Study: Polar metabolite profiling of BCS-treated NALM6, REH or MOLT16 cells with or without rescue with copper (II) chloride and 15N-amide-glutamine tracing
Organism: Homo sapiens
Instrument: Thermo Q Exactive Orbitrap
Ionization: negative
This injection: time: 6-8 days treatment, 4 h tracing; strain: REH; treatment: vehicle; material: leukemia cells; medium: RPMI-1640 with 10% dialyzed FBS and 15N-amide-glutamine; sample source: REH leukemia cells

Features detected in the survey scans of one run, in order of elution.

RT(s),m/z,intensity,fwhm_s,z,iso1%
496,321.045,7.0e5,4,-,-
496,245.044,6.8e5,6,-,-
496,353.054,6.7e5,6,1,18
496,255.234,6.5e5,6,1,15
496,290.057,6.1e5,4,-,-
496,426.938,6.1e5,9,1,20
496,291.084,5.5e5,4,-,-
496,380.065,5.3e5,4,-,-
496,323.062,5.0e5,6,1,8
496,293.069,4.4e5,4,-,-
496,446.991,3.9e5,7,-,-
496,247.064,3.4e5,4,-,-
496,231.033,3.4e5,4,-,-
496,487.041,3.3e5,4,1,19
496,515.035,3.2e5,4,-,-
496,418.996,3.1e5,5,-,-
496,338.078,3.1e5,7,-,-
496,291.073,3.1e5,6,-,-
496,371.029,3.0e5,7,-,-
496,331.049,2.9e5,6,-,-
496,283.265,2.8e5,6,-,-
496,247.027,2.8e5,4,-,-
496,305.025,2.7e5,6,-,-
496,380.053,2.6e5,9,-,-
496,275.003,2.5e5,6,-,-
496,586.994,2.4e5,9,-,-
496,293.176,2.3e5,9,-,-
496,351.013,2.3e5,6,-,-
496,376.051,2.2e5,9,-,-
496,379.969,2.2e5,3,-,-
496,343.034,2.1e5,4,-,-
496,477.070,2.1e5,9,-,-
496,449.076,2.1e5,6,-,-
496,349.015,2.0e5,6,-,-
496,395.045,1.9e5,4,-,-
496,242.177,1.9e5,9,-,-
496,305.052,1.9e5,7,-,-
496,382.966,1.9e5,6,-,-
496,259.046,1.8e5,9,-,-
496,316.068,1.8e5,4,-,-
496,323.044,1.7e5,7,-,-
496,410.960,1.7e5,6,-,-
496,353.019,1.6e5,4,-,-
496,394.010,1.6e5,4,-,-
496,319.049,1.5e5,4,-,-
497,459.046,2.2e5,9,-,-
502,166.045,2.7e6,6,-,-
502,341.019,1.9e6,5,-,-
502,316.991,1.8e6,6,-,-
502,165.031,1.7e6,7,-,-
502,117.021,1.4e6,7,-,-
502,87.009,1.4e6,6,-,-
502,99.009,1.1e6,6,-,-
502,313.024,1.1e6,7,-,-
502,369.014,1.1e6,5,-,-
502,364.991,9.7e5,4,-,-
502,299.062,9.2e5,3,-,-
502,167.046,6.9e5,6,-,-
502,291.084,6.5e5,6,-,-
502,255.234,4.9e5,13,1,28
502,98.025,4.4e5,10,-,-
502,88.988,4.0e5,10,-,-
502,293.050,3.6e5,4,-,-
502,109.042,3.6e5,10,-,-
502,367.988,3.6e5,6,-,-
502,322.994,3.5e5,6,-,-
502,106.997,3.2e5,9,-,-
502,325.059,3.1e5,5,-,-
502,234.063,3.1e5,9,-,-
502,119.037,3.0e5,6,-,-
502,86.025,3.0e5,10,-,-
502,177.042,3.0e5,6,-,-
502,259.046,2.8e5,6,-,-
502,100.041,2.7e5,10,-,-
502,664.119,2.7e5,10,-,-
502,376.051,2.6e5,11,-,-
502,123.011,2.5e5,6,-,-
502,371.029,2.5e5,4,-,-
502,264.062,2.5e5,4,-,-
502,391.001,2.2e5,9,-,-
502,310.056,2.1e5,4,-,-
502,305.052,2.1e5,4,-,-
502,373.063,2.1e5,9,-,-
502,352.058,1.9e5,4,-,-
502,342.980,1.9e5,9,-,-
502,315.034,1.9e5,9,-,-
502,352.070,1.7e5,13,-,-
502,377.054,1.6e5,5,-,-
503,366.997,9.3e5,5,-,-
503,182.011,2.7e6,7,-,-
503,138.021,2.6e6,7,-,-
503,133.016,2.3e6,9,-,-
503,89.025,1.4e6,12,-,-
503,152.990,1.1e6,7,-,-
503,160.993,1.1e6,4,-,-
503,111.010,9.8e5,12,-,-
503,128.037,8.7e5,12,-,-
503,169.993,8.4e5,7,-,-
503,213.983,8.3e5,7,-,-
503,200.999,4.4e5,6,-,-
503,178.993,3.6e5,12,-,-
503,153.032,2.5e5,12,-,-
503,121.031,2.1e5,7,-,-
503,122.026,2.0e5,7,-,-
503,193.009,2.0e5,7,-,-
503,126.021,1.9e5,9,-,-
505,226.997,2.0e6,6,1,6
505,88.004,1.2e6,13,-,-
505,112.990,4.3e5,10,-,-
505,426.937,4.2e5,4,-,-
505,226.014,3.6e5,4,-,-
505,279.037,3.0e5,10,-,-
505,343.052,2.8e5,7,-,-
505,350.976,2.2e5,6,-,-
505,82.030,1.8e5,7,-,-
505,293.176,1.7e5,7,-,-
507,83.025,2.8e5,10,-,-
507,152.998,2.3e5,4,-,-
509,99.009,2.6e6,4,-,-
509,226.997,2.2e6,3,1,6
509,161.011,1.8e6,4,-,-
509,209.031,1.7e6,4,-,-
509,288.042,1.5e6,3,-,-
509,261.062,1.3e6,3,-,-
509,323.043,1.3e6,12,1,12
509,353.054,1.2e6,11,1,10
509,316.036,1.1e6,3,-,-
509,154.016,1.0e6,10,-,-
509,381.049,8.8e5,16,-,-
509,229.977,8.5e5,3,-,-
509,338.045,8.4e5,3,-,-
509,208.987,6.8e5,9,-,-
509,226.013,6.7e5,3,-,-
509,262.057,6.0e5,3,-,-
509,311.062,6.0e5,8,-,-
509,334.059,5.3e5,3,1,27
509,341.975,5.2e5,11,-,-
509,348.058,5.1e5,10,1,25
509,263.042,4.4e5,3,-,-
509,362.054,4.3e5,6,-,-
509,331.029,4.3e5,10,1,25
509,110.026,4.0e5,12,-,-
509,83.014,4.0e5,10,-,-
509,302.052,3.8e5,3,-,-
509,216.994,3.7e5,4,-,-
509,352.057,3.3e5,3,-,-
509,331.049,2.8e5,6,-,-
509,286.057,2.8e5,18,-,-
509,367.015,2.7e5,3,-,-
509,347.043,2.7e5,4,-,-
509,322.047,2.6e5,14,-,-
509,378.049,2.6e5,7,-,-
509,318.052,2.6e5,8,-,-
509,259.058,2.5e5,4,-,-
509,360.038,2.5e5,3,-,-
509,283.265,2.5e5,12,-,-
509,228.010,2.2e5,3,-,-
509,210.984,2.1e5,9,-,-
509,275.041,2.1e5,4,-,-
509,361.058,2.0e5,9,-,-
509,310.999,1.9e5,9,-,-
509,245.031,1.6e5,4,-,-
509,239.005,1.6e5,4,-,-
510,258.986,2.3e5,4,-,-
512,358.040,3.2e5,10,-,-
512,350.042,2.5e5,12,-,-
512,394.993,1.6e5,4,-,-
513,435.060,1.8e5,5,-,-
513,423.006,1.6e5,6,-,-
513,281.052,1.4e6,9,-,-
513,305.016,6.4e5,9,-,-
513,375.999,5.9e5,7,-,-
513,364.058,3.0e5,4,-,-
513,378.998,2.2e5,3,-,-
513,379.069,2.0e5,14,-,-
515,299.022,2.4e6,9,1,9
515,409.043,1.4e6,8,1,12
515,319.048,8.1e5,9,1,14
515,316.068,6.0e5,11,-,-
515,235.047,5.6e5,8,-,-
515,323.063,5.3e5,10,-,-
515,378.037,5.3e5,9,-,-
515,226.013,5.2e5,9,-,-
515,298.026,5.1e5,9,-,-
515,390.049,4.7e5,9,-,-
515,586.993,4.5e5,9,-,-
515,405.029,2.7e5,8,-,-
515,359.024,2.2e5,9,-,-
515,408.060,1.8e5,10,-,-
516,257.982,2.5e6,3,1,18
516,197.809,2.3e6,6,-,-
516,195.812,2.2e6,6,-,-
516,351.038,1.5e6,5,-,-
516,85.030,1.4e6,7,-,-
516,202.974,1.4e6,7,-,-
516,199.806,1.3e6,6,-,-
516,228.994,1.1e6,9,-,-
516,213.983,9.6e5,7,-,-
516,249.026,9.0e5,7,-,-
516,313.018,7.8e5,11,-,-
